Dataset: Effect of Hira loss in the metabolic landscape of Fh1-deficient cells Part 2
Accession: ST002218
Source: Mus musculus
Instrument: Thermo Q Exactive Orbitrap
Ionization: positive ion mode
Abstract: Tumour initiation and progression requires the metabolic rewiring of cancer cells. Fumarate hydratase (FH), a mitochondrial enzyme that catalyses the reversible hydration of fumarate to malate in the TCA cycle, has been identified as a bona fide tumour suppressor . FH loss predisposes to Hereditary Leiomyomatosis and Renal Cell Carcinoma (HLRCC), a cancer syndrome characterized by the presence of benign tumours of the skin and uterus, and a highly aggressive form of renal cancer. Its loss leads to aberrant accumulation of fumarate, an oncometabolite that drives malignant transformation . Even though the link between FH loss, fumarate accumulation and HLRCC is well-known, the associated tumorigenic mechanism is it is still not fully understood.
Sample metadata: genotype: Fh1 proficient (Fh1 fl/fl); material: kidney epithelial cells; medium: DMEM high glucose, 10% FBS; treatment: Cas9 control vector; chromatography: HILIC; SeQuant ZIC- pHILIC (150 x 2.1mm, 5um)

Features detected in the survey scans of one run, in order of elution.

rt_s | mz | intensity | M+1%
648 | 204.134 | 3.7e5 | -
648 | 117.066 | 2.9e5 | -
648 | 401.195 | 2.9e5 | -
648 | 391.284 | 2.7e5 | 30
648 | 572.269 | 2.2e5 | -
648 | 136.589 | 1.6e5 | -
648 | 402.039 | 1.6e5 | -
648 | 332.185 | 1.5e5 | -
648 | 221.138 | 1.5e5 | -
648 | 73.065 | 1.5e5 | -
649 | 118.061 | 1.4e6 | -
649 | 144.982 | 8.1e5 | -
649 | 542.068 | 8.0e5 | 26
649 | 212.081 | 7.8e5 | -
649 | 361.171 | 6.1e5 | -
649 | 272.171 | 5.3e5 | -
649 | 212.062 | 5.2e5 | -
649 | 212.129 | 3.9e5 | -
649 | 146.980 | 3.6e5 | -
649 | 428.036 | 3.4e5 | -
649 | 404.235 | 2.7e5 | -
649 | 344.034 | 2.4e5 | -
649 | 240.142 | 2.1e5 | -
649 | 202.071 | 1.7e5 | -
649 | 124.059 | 1.7e5 | -
649 | 183.078 | 1.6e5 | -
650 | 212.103 | 1.1e6 | -
650 | 98.984 | 6.9e5 | -
650 | 73.790 | 4.0e5 | -
650 | 288.253 | 3.1e5 | -
650 | 383.217 | 3.1e5 | -
650 | 279.159 | 3.0e5 | -
650 | 332.999 | 2.6e5 | -
650 | 73.789 | 2.5e5 | -
650 | 329.148 | 2.4e5 | -
650 | 822.308 | 2.2e5 | -
650 | 235.154 | 2.0e5 | -
650 | 309.129 | 1.6e5 | -
650 | 347.170 | 1.6e5 | -
650 | 245.059 | 1.6e5 | -
650 | 260.114 | 1.2e5 | -
651 | 298.096 | 4.2e5 | -
651 | 212.124 | 3.9e5 | -
651 | 76.021 | 2.8e5 | -
651 | 487.207 | 2.6e5 | -
651 | 536.164 | 2.1e5 | -
651 | 469.070 | 2.0e5 | -
651 | 163.053 | 1.7e5 | -
651 | 300.201 | 1.6e5 | -
653 | 136.062 | 1.3e6 | -
653 | 233.059 | 6.7e5 | -
653 | 276.195 | 4.2e5 | -
653 | 306.075 | 3.1e5 | -
653 | 419.188 | 3.1e5 | -
653 | 344.228 | 2.7e5 | -
653 | 220.081 | 2.6e5 | -
653 | 77.022 | 2.5e5 | -
653 | 157.097 | 2.4e5 | -
653 | 150.076 | 2.3e5 | -
653 | 247.093 | 2.2e5 | -
653 | 291.065 | 2.1e5 | -
653 | 84.042 | 2.0e5 | -
653 | 501.168 | 1.8e5 | -
653 | 228.123 | 1.8e5 | -
653 | 116.107 | 1.6e5 | -
653 | 438.201 | 1.5e5 | -
654 | 148.010 | 4.7e5 | -
654 | 830.863 | 2.4e5 | -
654 | 404.187 | 2.2e5 | -
654 | 524.058 | 2.0e5 | -
654 | 290.080 | 1.7e5 | -
655 | 427.151 | 1.2e6 | 18
655 | 88.076 | 6.8e5 | -
655 | 637.156 | 5.6e5 | 42
655 | 162.022 | 2.8e5 | -
655 | 257.149 | 2.5e5 | -
655 | 130.090 | 2.0e5 | -
655 | 738.202 | 2.0e5 | -
656 | 198.053 | 1.1e6 | -
656 | 473.120 | 4.9e5 | -
656 | 545.129 | 4.1e5 | -
656 | 530.270 | 2.6e5 | -
656 | 130.060 | 1.5e5 | -
656 | 100.021 | 1.3e5 | -
658 | 98.984 | 9.4e5 | -
658 | 85.028 | 4.2e5 | -
658 | 346.047 | 4.1e5 | -
658 | 391.182 | 3.4e5 | -
658 | 329.015 | 1.6e5 | -
659 | 333.177 | 8.6e5 | -
659 | 131.047 | 6.8e5 | -
659 | 295.113 | 4.9e5 | -
659 | 431.119 | 4.8e5 | -
659 | 550.286 | 4.7e5 | -
659 | 822.683 | 3.3e5 | -
659 | 168.069 | 3.0e5 | -
659 | 136.112 | 2.6e5 | -
659 | 331.011 | 1.2e5 | -
660 | 148.042 | 1.4e6 | -
660 | 148.069 | 1.0e6 | -
660 | 148.111 | 9.4e5 | -
660 | 238.045 | 9.0e5 | -
660 | 148.039 | 8.0e5 | -
660 | 148.072 | 7.0e5 | -
660 | 189.087 | 5.8e5 | -
660 | 148.084 | 5.5e5 | -
660 | 212.128 | 3.6e5 | -
660 | 474.061 | 3.1e5 | -
660 | 158.154 | 2.6e5 | -
660 | 439.210 | 2.4e5 | -
660 | 212.059 | 1.4e5 | -
661 | 148.049 | 8.7e5 | -
661 | 148.074 | 6.9e5 | -
661 | 172.060 | 5.3e5 | -
661 | 175.071 | 4.1e5 | -
661 | 130.057 | 3.8e5 | -
661 | 80.049 | 3.1e5 | -
661 | 73.065 | 2.1e5 | -
661 | 130.061 | 1.8e5 | -
661 | 192.024 | 1.3e5 | -
661 | 476.058 | 1.3e5 | -
663 | 246.079 | 9.4e5 | -
663 | 380.130 | 7.8e5 | -
663 | 822.433 | 3.0e5 | -
663 | 255.059 | 2.7e5 | -
663 | 276.166 | 2.6e5 | -
663 | 191.111 | 2.2e5 | -
663 | 386.192 | 2.2e5 | -
664 | 490.176 | 1.2e6 | -
664 | 365.105 | 7.9e5 | -
664 | 271.090 | 6.2e5 | -
664 | 190.071 | 5.4e5 | -
664 | 148.045 | 5.4e5 | -
664 | 74.096 | 5.2e5 | -
664 | 309.129 | 4.4e5 | -
664 | 391.193 | 4.2e5 | -
664 | 164.092 | 4.0e5 | -
664 | 541.161 | 4.0e5 | -
664 | 329.193 | 3.4e5 | -
664 | 332.005 | 2.8e5 | -
664 | 97.040 | 2.2e5 | -
664 | 139.015 | 2.2e5 | -
664 | 212.177 | 2.1e5 | -
665 | 460.196 | 7.9e5 | -
665 | 304.113 | 5.3e5 | -
665 | 399.129 | 3.3e5 | -
665 | 305.251 | 3.2e5 | -
665 | 394.189 | 2.5e5 | -
665 | 247.048 | 2.3e5 | -
665 | 151.096 | 1.8e5 | -
666 | 513.139 | 9.1e5 | -
666 | 231.097 | 3.7e5 | -
668 | 432.174 | 6.9e5 | -
668 | 428.108 | 3.6e5 | -
668 | 397.156 | 3.5e5 | -
669 | 489.196 | 1.3e6 | -
669 | 263.087 | 8.7e5 | -
669 | 511.177 | 2.2e5 | -
670 | 388.254 | 4.5e5 | -
671 | 219.098 | 7.0e5 | -
672 | 104.107 | 1.3e6 | -
672 | 339.108 | 1.3e6 | -
672 | 86.096 | 9.2e5 | -
672 | 156.042 | 9.2e5 | -
672 | 86.095 | 7.4e5 | -
672 | 91.784 | 3.2e5 | -
672 | 78.385 | 1.5e5 | -
674 | 768.121 | 7.8e5 | -
674 | 560.216 | 6.1e5 | -
674 | 80.973 | 2.0e5 | -
674 | 78.381 | 1.7e5 | -
675 | 88.039 | 1.4e6 | -
675 | 166.026 | 7.9e5 | -
675 | 162.076 | 6.8e5 | -
675 | 572.187 | 6.6e5 | -
675 | 561.196 | 5.4e5 | -
676 | 377.150 | 1.0e6 | -
676 | 91.988 | 2.7e5 | -
677 | 118.086 | 1.1e6 | -
677 | 116.034 | 7.1e5 | -
677 | 163.060 | 4.9e5 | -
677 | 367.101 | 3.8e5 | -
679 | 830.946 | 7.9e5 | -
679 | 476.161 | 6.1e5 | -
680 | 74.024 | 1.9e5 | -
682 | 831.281 | 9.4e5 | -
684 | 325.113 | 9.8e5 | -
684 | 242.077 | 7.0e5 | -
684 | 425.044 | 6.9e5 | -
684 | 81.045 | 3.7e5 | -
684 | 263.050 | 3.2e5 | -
684 | 242.127 | 2.8e5 | -
684 | 345.106 | 1.6e5 | -
684 | 354.179 | 1.5e5 | -
684 | 369.119 | 1.5e5 | -
685 | 343.123 | 1.3e6 | -
685 | 212.118 | 7.6e5 | -
685 | 831.195 | 5.6e5 | -
685 | 344.228 | 3.1e5 | -
686 | 360.150 | 1.3e6 | -
686 | 184.032 | 7.4e5 | -
686 | 184.113 | 7.1e5 | -
686 | 184.055 | 6.4e5 | -
686 | 513.139 | 5.8e5 | -
686 | 397.157 | 5.6e5 | -
686 | 163.060 | 4.4e5 | -
686 | 432.280 | 3.5e5 | -
686 | 336.140 | 2.7e5 | -
687 | 456.201 | 7.3e5 | -
687 | 548.171 | 6.1e5 | -
687 | 219.098 | 4.2e5 | -
687 | 139.015 | 2.6e5 | -
687 | 264.048 | 2.3e5 | -
687 | 74.060 | 2.2e5 | -
689 | 114.091 | 1.1e6 | -
689 | 365.105 | 7.6e5 | -
689 | 113.107 | 4.7e5 | -
689 | 118.086 | 4.6e5 | -
689 | 297.588 | 2.1e5 | -
690 | 184.007 | 1.1e6 | -
690 | 790.570 | 3.7e5 | -
690 | 839.527 | 2.2e5 | -
690 | 184.276 | 1.9e5 | -
691 | 606.248 | 3.1e5 | -
691 | 247.092 | 2.7e5 | -
691 | 195.123 | 2.2e5 | -
691 | 212.064 | 2.1e5 | -
691 | 576.192 | 1.9e5 | -
691 | 397.167 | 1.8e5 | -
691 | 221.139 | 1.8e5 | -
692 | 831.113 | 9.8e5 | -
692 | 831.447 | 2.9e5 | -
692 | 767.182 | 2.7e5 | -
692 | 246.079 | 2.6e5 | -
692 | 473.138 | 2.5e5 | -
692 | 99.055 | 1.8e5 | -
694 | 88.076 | 6.4e5 | -
694 | 767.412 | 3.4e5 | -
694 | 100.076 | 2.7e5 | -
694 | 123.040 | 2.6e5 | -
694 | 611.234 | 2.6e5 | -
694 | 285.119 | 2.5e5 | -
694 | 520.332 | 2.3e5 | -
694 | 130.086 | 1.8e5 | -
694 | 228.037 | 1.6e5 | -
695 | 831.363 | 7.3e5 | -
695 | 531.136 | 5.0e5 | -
695 | 271.103 | 4.7e5 | -
695 | 767.105 | 2.9e5 | -
695 | 212.077 | 2.7e5 | -
695 | 222.029 | 2.4e5 | -
695 | 212.109 | 2.4e5 | -
695 | 804.993 | 1.9e5 | -
695 | 84.044 | 1.7e5 | -
695 | 365.207 | 1.6e5 | -
696 | 348.070 | 1.2e6 | 13
696 | 192.032 | 8.0e5 | -
696 | 282.118 | 4.7e5 | -
696 | 410.129 | 4.4e5 | -
696 | 146.027 | 3.0e5 | -
696 | 388.148 | 2.3e5 | -
696 | 158.154 | 2.1e5 | -
696 | 142.050 | 1.8e5 | -
696 | 246.108 | 1.6e5 | -
696 | 84.064 | 1.5e5 | -
696 | 299.163 | 1.3e5 | -
698 | 559.158 | 6.6e5 | -
698 | 378.069 | 5.3e5 | -
698 | 416.169 | 4.9e5 | -
698 | 188.055 | 4.1e5 | -
698 | 790.804 | 3.7e5 | -
698 | 145.133 | 2.2e5 | -
698 | 302.064 | 2.2e5 | -
698 | 401.247 | 1.5e5 | -
698 | 213.122 | 1.5e5 | -
699 | 489.114 | 9.0e5 | -
699 | 173.021 | 8.2e5 | -
699 | 227.064 | 4.5e5 | -
699 | 889.115 | 2.6e5 | -
699 | 351.041 | 2.0e5 | -
699 | 131.053 | 1.7e5 | -
699 | 166.086 | 1.6e5 | -
699 | 284.053 | 1.5e5 | -
699 | 112.051 | 1.4e5 | -
699 | 222.170 | 1.3e5 | -
700 | 355.011 | 4.5e5 | -
700 | 414.163 | 4.2e5 | -
700 | 195.003 | 1.7e5 | -
700 | 359.007 | 1.7e5 | -
700 | 275.258 | 1.3e5 | -
700 | 835.173 | 1.2e5 | -
701 | 610.232 | 1.2e6 | -
701 | 442.185 | 1.1e6 | 23
701 | 423.182 | 7.6e5 | 17
701 | 74.096 | 5.3e5 | -
701 | 141.113 | 4.1e5 | -
701 | 212.081 | 2.7e5 | -
701 | 100.112 | 2.2e5 | -
701 | 357.008 | 1.8e5 | -
701 | 112.087 | 1.8e5 | -
701 | 237.170 | 1.3e5 | -
701 | 245.149 | 1.3e5 | -
701 | 73.065 | 1.2e5 | -
703 | 354.123 | 2.6e5 | -
703 | 839.677 | 1.9e5 | -
703 | 129.066 | 1.3e5 | -
704 | 417.143 | 7.5e5 | -
704 | 330.073 | 6.1e5 | -
704 | 129.139 | 4.8e5 | -
704 | 86.096 | 1.9e5 | -
704 | 283.122 | 1.5e5 | -
704 | 576.192 | 1.5e5 | -
705 | 250.051 | 9.3e5 | -
705 | 445.165 | 8.1e5 | -
705 | 250.093 | 4.8e5 | -
705 | 298.096 | 4.7e5 | -
705 | 110.071 | 4.2e5 | -
705 | 255.064 | 3.9e5 | -
705 | 193.095 | 3.0e5 | -
705 | 261.121 | 2.5e5 | -
705 | 216.066 | 2.3e5 | -
705 | 332.185 | 1.9e5 | -
705 | 561.197 | 1.9e5 | -
705 | 303.177 | 1.8e5 | -
705 | 560.078 | 1.6e5 | -
705 | 767.490 | 1.5e5 | -
705 | 560.161 | 1.2e5 | -
706 | 262.151 | 1.3e6 | -
706 | 260.053 | 1.1e6 | -
706 | 203.052 | 8.8e5 | -
706 | 241.031 | 5.4e5 | -
706 | 184.058 | 4.7e5 | -
706 | 244.079 | 4.3e5 | -
706 | 476.306 | 3.3e5 | -
706 | 325.043 | 2.9e5 | -
706 | 275.171 | 2.7e5 | -
706 | 191.066 | 2.4e5 | -
706 | 232.093 | 2.3e5 | -
706 | 282.035 | 2.3e5 | -
706 | 425.214 | 2.1e5 | -
706 | 95.060 | 2.1e5 | -
706 | 244.066 | 2.0e5 | -
706 | 296.116 | 1.9e5 | -
706 | 835.256 | 1.3e5 | -
706 | 265.111 | 1.2e5 | -
708 | 157.170 | 3.9e5 | -
708 | 830.861 | 3.9e5 | 196
708 | 184.089 | 3.5e5 | -
708 | 289.162 | 2.0e5 | -
708 | 247.048 | 1.8e5 | -
708 | 310.095 | 1.6e5 | -
708 | 329.159 | 1.3e5 | -
709 | 519.179 | 9.9e5 | 23
709 | 120.065 | 5.3e5 | -
709 | 310.087 | 5.1e5 | -
709 | 349.117 | 4.0e5 | -
709 | 184.045 | 3.9e5 | -
709 | 831.361 | 3.2e5 | -
709 | 770.925 | 2.8e5 | -
709 | 296.064 | 2.6e5 | -
709 | 263.054 | 2.0e5 | -
709 | 814.418 | 1.8e5 | -
709 | 179.049 | 1.7e5 | -
709 | 162.076 | 1.2e5 | -
710 | 262.103 | 1.2e6 | 15
710 | 315.059 | 4.8e5 | -
710 | 767.260 | 3.4e5 | -
710 | 187.071 | 2.9e5 | -
710 | 111.055 | 2.1e5 | -
711 | 98.984 | 9.7e5 | -
711 | 184.087 | 8.1e5 | -
711 | 212.103 | 5.3e5 | -
711 | 293.098 | 4.1e5 | -
711 | 212.112 | 3.1e5 | -
711 | 830.778 | 2.0e5 | -
711 | 170.057 | 1.6e5 | -
711 | 103.131 | 1.4e5 | -
711 | 212.070 | 1.2e5 | -
713 | 212.106 | 7.7e5 | -
713 | 519.127 | 4.6e5 | -
713 | 215.094 | 3.8e5 | -
713 | 841.104 | 1.7e5 | -
713 | 212.147 | 1.3e5 | -
713 | 343.112 | 1.2e5 | -
714 | 104.107 | 7.7e5 | -
714 | 445.061 | 5.3e5 | -
714 | 194.032 | 3.5e5 | -
714 | 279.686 | 3.5e5 | -
714 | 606.145 | 3.2e5 | -
714 | 856.452 | 2.7e5 | -
714 | 814.330 | 2.5e5 | -
714 | 616.045 | 2.4e5 | -
714 | 127.087 | 1.5e5 | -
715 | 819.124 | 1.3e6 | 32
715 | 213.040 | 1.0e6 | -
715 | 138.055 | 9.1e5 | -
715 | 845.149 | 7.9e5 | 21
715 | 422.035 | 6.6e5 | -
715 | 290.020 | 5.2e5 | -
715 | 195.017 | 3.6e5 | -
